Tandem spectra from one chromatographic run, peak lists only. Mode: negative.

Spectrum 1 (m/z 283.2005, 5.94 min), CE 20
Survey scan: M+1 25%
mz: 109.0190,109.0592,113.0605,116.9925,121.0495,121.0618,122.0659,142.9828,159.1110,174.0905,178.9610,178.9822,179.0036,188.0853,192.9848,195.9600,206.9747,214.9870,215.1736,216.9813,223.0125,228.1079,232.8688,241.1514,244.9709,255.0527,259.1581,264.9836,265.0003,265.8130,266.9327,266.9789,267.1210,267.1647,269.1728,283.2006
abundance: 65,91,83,61,190,202,79,49,140,41,68,47,82,60,49,61,55,62,132,111,44,74,41,85,44,48,44,131,103,44,63,97,82,48,52,1000

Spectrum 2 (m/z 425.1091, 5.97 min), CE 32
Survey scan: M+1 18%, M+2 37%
mz: 299.1848,367.1516,368.1560,369.1576
abundance: 35,1000,354,105

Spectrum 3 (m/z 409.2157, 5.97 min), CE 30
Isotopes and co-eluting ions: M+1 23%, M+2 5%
mz: 109.0627,121.0624,139.0745,189.1275,204.1345,221.1493,229.1596,241.1561,253.1933,257.1766,259.2019,260.9926,261.2182,271.1503,271.2018,272.1743,272.2047,273.1722,273.2163,274.2187,283.1694,283.2022,284.2046,289.2136,290.1749,301.1685,301.2109,302.2079,306.9874,307.2244,319.1580,319.2224,320.2187,323.9904,337.2271,338.1479
abundance: 107,392,135,91,102,88,84,90,164,108,365,96,106,135,759,106,490,85,540,138,203,1000,430,207,86,194,492,149,86,166,133,955,203,120,122,132

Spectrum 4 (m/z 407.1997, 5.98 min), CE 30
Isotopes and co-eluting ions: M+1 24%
mz: 121.0615,136.0461,137.0585,203.1359,215.1740,216.1735,229.1555,231.1705,241.1542,257.1829,259.2026,261.2177,271.2002,272.2044,273.2164,274.2180,281.1863,282.1504,283.1567,283.2002,284.2034,287.1960,288.1991,289.2107,290.1949,290.2140,291.2260,299.1953,300.2000,301.2079,302.2177,317.2047,318.2069,319.2206,320.2263,335.2169
abundance: 597,90,93,98,152,66,91,63,109,124,216,147,804,302,630,98,67,66,115,1000,269,318,146,161,70,72,65,505,250,132,63,111,64,914,133,122

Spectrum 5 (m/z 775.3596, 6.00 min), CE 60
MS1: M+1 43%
mz: 367.1514,368.1543,369.1623
abundance: 1000,205,79

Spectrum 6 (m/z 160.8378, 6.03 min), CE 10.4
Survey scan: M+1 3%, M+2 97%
mz: 118.9175,124.8869,133.0157,160.8377
abundance: 67,19,187,1000

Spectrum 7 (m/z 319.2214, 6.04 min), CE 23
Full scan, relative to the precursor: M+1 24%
mz: 109.0573,116.9901,121.0621,123.0732,128.9944,135.8990,143.0999,152.1114,161.1283,181.1351,186.9907,203.1394,216.1735,232.9812,236.9820,242.9829,247.1577,253.1880,260.9914,261.2176,271.1709,271.2076,273.2020,274.2204,274.9688,278.9726,280.9828,282.9944,283.1964,289.2137,290.2088,290.9543,291.0845,301.2074,302.2080,319.2186
abundance: 272,241,538,249,264,278,158,246,206,315,145,196,230,150,183,252,140,168,177,236,146,219,955,317,145,342,263,146,445,270,146,162,153,172,174,1000

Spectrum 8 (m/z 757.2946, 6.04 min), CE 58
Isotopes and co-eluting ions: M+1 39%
mz: 367.1510,368.1558,369.1591
abundance: 1000,319,127

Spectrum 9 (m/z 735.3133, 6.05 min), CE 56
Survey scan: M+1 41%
mz: 367.1508,368.1549,369.1617,370.1693
abundance: 1000,222,146,32

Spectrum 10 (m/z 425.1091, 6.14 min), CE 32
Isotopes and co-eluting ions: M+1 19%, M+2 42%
mz: 367.1515,368.1547,369.1130,369.1626,370.1712
abundance: 1000,219,37,135,61

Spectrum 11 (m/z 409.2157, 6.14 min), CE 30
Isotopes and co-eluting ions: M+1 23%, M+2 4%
mz: 101.0218,121.0463,121.0628,125.0938,139.0570,154.9734,165.0130,205.1447,208.9828,215.1586,216.1723,216.9875,221.1497,248.9680,259.1960,265.1816,271.1554,271.2026,272.1977,273.1699,273.2133,274.2056,283.2014,284.2034,286.1836,287.1981,289.1599,289.2130,301.2085,307.2196,319.1739,319.2222,320.2069,343.1142,353.2251,369.9271
abundance: 93,117,367,74,78,108,90,95,78,94,105,83,75,95,140,108,141,609,199,191,396,178,1000,352,91,73,77,149,322,128,197,422,194,87,93,97

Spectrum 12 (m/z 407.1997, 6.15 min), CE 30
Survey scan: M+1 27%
mz: 107.0474,121.0615,136.0493,137.8685,139.0716,188.1130,215.1747,217.1556,219.1505,241.1536,245.1870,256.1685,259.2022,260.2058,269.1850,271.1991,272.2043,273.2150,274.2180,277.0044,281.1869,283.1385,283.2018,284.2042,287.1932,289.2081,299.1927,300.1984,301.2107,307.1838,307.2066,317.2085,318.2113,319.2202,320.2253,347.9996
abundance: 106,595,325,111,166,95,285,138,91,146,102,136,270,107,200,1000,252,684,128,97,145,102,820,320,264,159,616,240,314,101,93,265,181,624,137,98

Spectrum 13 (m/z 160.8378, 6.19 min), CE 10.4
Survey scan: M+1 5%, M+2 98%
mz: 116.8875,116.9070,118.8833,119.0125,119.0314,142.9119,160.8356
abundance: 33,28,70,99,125,143,1000

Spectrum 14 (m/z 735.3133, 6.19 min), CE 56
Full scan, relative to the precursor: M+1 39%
mz: 367.1510,368.1553,369.0936,369.1632,370.1686
abundance: 1000,360,32,366,95

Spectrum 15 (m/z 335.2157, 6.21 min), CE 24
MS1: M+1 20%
mz: 105.0709,107.0452,121.0628,135.1158,142.9863,148.8591,170.8668,192.9864,193.0043,209.9506,216.1766,221.8389,232.9751,245.9878,259.2022,261.2026,266.9211,266.9809,269.1895,271.2021,272.1768,273.2152,278.9842,281.1743,283.1980,284.2074,286.9868,287.1990,289.1777,299.1975,301.2133,301.9902,316.9757,319.1960,319.2220,335.2155
abundance: 163,206,463,223,276,271,183,263,299,232,205,222,164,224,593,195,241,231,296,1000,232,394,206,292,869,249,161,213,194,419,161,203,205,245,452,619

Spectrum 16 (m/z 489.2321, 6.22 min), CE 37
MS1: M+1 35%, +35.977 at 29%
mz: 100.0578,116.0682,120.0095,131.0444,133.0401,139.0665,143.0413,144.0466,149.0538,160.8377,162.8366,170.8711,172.8705,176.9954,177.0301,178.0333,180.9057,182.9061,228.9752,238.0172,242.9509,268.9677,308.9505,342.9431,346.9775,347.1987,367.1228,367.1519,369.1695,370.1548,413.1399
abundance: 39,32,111,59,81,34,1000,57,43,138,67,43,119,41,281,49,51,38,38,37,31,37,35,34,43,64,58,119,159,45,30

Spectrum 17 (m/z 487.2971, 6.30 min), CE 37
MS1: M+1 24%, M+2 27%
mz: 113.0154,120.0089,121.0228,123.9828,131.0436,133.0406,138.9808,143.0422,149.0540,160.8399,165.1263,167.0426,170.8792,170.9843,172.8786,177.0278,178.0367,180.9051,192.9967,194.9953,216.9992,218.8865,219.8725,229.8657,250.9646,271.9805,297.1327,298.1332,306.9640,308.9897,312.9897,347.1987,367.1386,369.1683,370.1624,403.9753
abundance: 112,70,87,69,69,107,83,1000,130,132,71,71,571,81,121,420,104,86,153,81,79,98,90,82,76,90,94,115,70,81,72,70,272,692,100,71

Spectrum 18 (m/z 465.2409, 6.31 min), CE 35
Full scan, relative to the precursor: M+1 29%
mz: 113.0208,115.0000,116.9253,117.0120,120.0069,129.0146,146.9896,151.0004,156.8994,157.0078,172.9860,192.8755,203.1316,207.0037,240.9787,269.0360,271.1995,280.9763,284.9884,287.1628,287.1895,290.9835,297.1752,299.1328,302.9815,304.9852,319.9900,345.1568,360.9622,367.1481,368.1445,368.1631,369.1323,369.1647,377.1800,465.2411
abundance: 1000,133,158,96,147,103,87,93,127,88,95,104,86,88,97,144,119,83,178,92,106,142,101,96,85,78,96,102,138,163,104,90,82,153,91,578

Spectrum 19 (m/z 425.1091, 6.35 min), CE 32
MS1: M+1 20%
mz: 367.1519,368.1344,368.1527,369.1047,369.1668,370.1630
abundance: 1000,99,222,56,529,108

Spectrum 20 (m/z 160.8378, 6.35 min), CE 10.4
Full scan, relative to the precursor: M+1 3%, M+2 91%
mz: 100.9169,118.8960,143.8584,160.8387
abundance: 220,796,565,1000

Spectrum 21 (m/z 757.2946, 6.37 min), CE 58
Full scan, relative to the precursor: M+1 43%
mz: 367.1519,368.1552,369.1647,370.1713
abundance: 1000,208,538,113

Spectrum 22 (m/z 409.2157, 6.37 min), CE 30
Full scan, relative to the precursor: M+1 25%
mz: 112.9789,113.0198,121.0619,123.0799,126.9947,136.0283,206.9745,211.1180,215.1441,235.0150,236.8390,253.1711,255.0030,261.2169,268.9741,271.2007,272.1992,273.2141,274.9912,283.1980,284.2068,287.1923,289.1812,289.2127,295.0755,301.2101,302.2119,302.9750,304.9739,308.2267,312.9655,319.2171,320.2251,326.9861,350.9316,350.9763
abundance: 85,112,178,67,102,86,74,67,89,83,68,76,65,66,67,464,72,237,112,1000,287,108,65,273,116,171,95,63,162,69,77,219,110,94,69,157

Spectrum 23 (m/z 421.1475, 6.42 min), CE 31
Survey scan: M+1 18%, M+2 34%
mz: 107.0476,143.0004,187.1271,203.1377,272.2089,283.2008,284.2037,301.2130,306.9520,316.9695,367.0792,367.1522
abundance: 36,32,33,39,30,101,35,56,31,41,53,1000

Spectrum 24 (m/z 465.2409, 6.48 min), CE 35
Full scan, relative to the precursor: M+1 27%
mz: 100.9306,113.0212,114.9922,116.0060,116.9256,117.0142,119.9992,129.0185,152.9659,156.8934,157.0092,168.9824,221.1555,229.9822,271.9917,278.9949,285.0534,287.1976,289.1974,289.2138,290.9566,290.9805,300.0200,308.9742,323.2307,331.1799,335.9744,341.0584,344.9158,347.2153,361.2273,367.1528,369.1680,395.1648,448.2079,465.2426
abundance: 54,1000,59,96,59,56,86,73,63,132,52,57,97,68,57,73,50,86,54,81,50,100,66,52,81,81,63,49,88,126,78,64,125,70,71,942

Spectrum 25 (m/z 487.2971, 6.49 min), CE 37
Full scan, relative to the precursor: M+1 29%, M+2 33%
mz: 105.0336,105.0664,112.9844,113.0202,143.0184,143.0428,144.0205,160.8377,170.8776,172.8769,176.0811,177.0309,180.9073,185.8655,218.8842,225.0502,225.1397,230.9917,249.0066,252.9644,260.9548,260.9731,284.9724,297.1204,302.9808,347.1948,367.1016,367.1458,367.1949,368.1501,369.1157,369.1676,370.1710,371.1612,429.1239,451.3024
abundance: 106,88,87,113,190,1000,102,227,603,234,99,105,76,99,199,82,85,93,78,70,83,80,85,112,71,157,141,196,75,166,195,998,248,223,183,117

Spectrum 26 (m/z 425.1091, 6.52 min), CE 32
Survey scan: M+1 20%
mz: 204.9779,367.1513,368.1531,369.1670,370.1292,370.1714
abundance: 35,939,225,1000,39,204

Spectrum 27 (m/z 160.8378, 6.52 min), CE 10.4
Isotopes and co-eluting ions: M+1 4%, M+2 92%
mz: 116.9249,118.0269,121.0617,134.0344,134.0502,142.9830,143.8333,143.8625,160.8372
abundance: 196,238,55,89,22,109,130,183,1000

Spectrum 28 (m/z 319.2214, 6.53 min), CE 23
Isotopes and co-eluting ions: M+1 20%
mz: 108.0777,121.0619,172.9812,177.1144,178.9854,204.9882,205.9880,215.1705,218.9812,227.0149,229.1555,230.1459,232.9733,239.9927,241.1506,241.1669,253.1877,254.9799,258.9707,260.2055,269.9841,271.1588,271.1981,272.2056,273.2118,273.2279,274.2006,278.9657,278.9830,282.9545,283.1981,284.2058,299.9912,300.9771,302.9802,319.2243
abundance: 70,295,112,56,67,150,68,233,62,62,86,81,98,61,110,60,65,99,95,78,54,129,249,73,85,58,65,64,93,66,1000,233,68,76,63,81

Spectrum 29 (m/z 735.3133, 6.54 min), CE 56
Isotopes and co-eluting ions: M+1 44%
mz: 367.1518,368.1520,369.1660,370.1718
abundance: 1000,169,844,129

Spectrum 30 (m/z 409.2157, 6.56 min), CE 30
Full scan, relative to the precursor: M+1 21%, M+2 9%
mz: 116.8949,117.0170,120.0549,121.0436,121.0625,157.0533,157.0834,162.9949,215.1643,228.9848,229.1556,241.0049,241.1548,254.9644,263.9911,271.1364,271.2012,272.1992,283.2006,284.2030,289.2053,294.9766,298.9857,301.2108,302.9590,302.9828,304.9680,307.2035,317.2098,319.2212,324.9748,327.1496,330.9619,342.9348,350.9786,392.9500
abundance: 87,76,70,103,304,80,71,207,112,74,65,70,64,130,72,74,886,83,1000,223,107,92,113,214,67,64,142,88,69,322,102,65,80,93,100,81

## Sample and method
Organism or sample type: Homo sapiens
Instrument: Agilent 6550 QTOF
Clinical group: unexplained infertility
Method: RPLC negative mode
Material: follicular fluid
Sample: fertility status: UI; sample source: Follicular fluid
Study: Dysregulated Follicular Fluid Metabolism in Women with Unexplained Infertility
Repository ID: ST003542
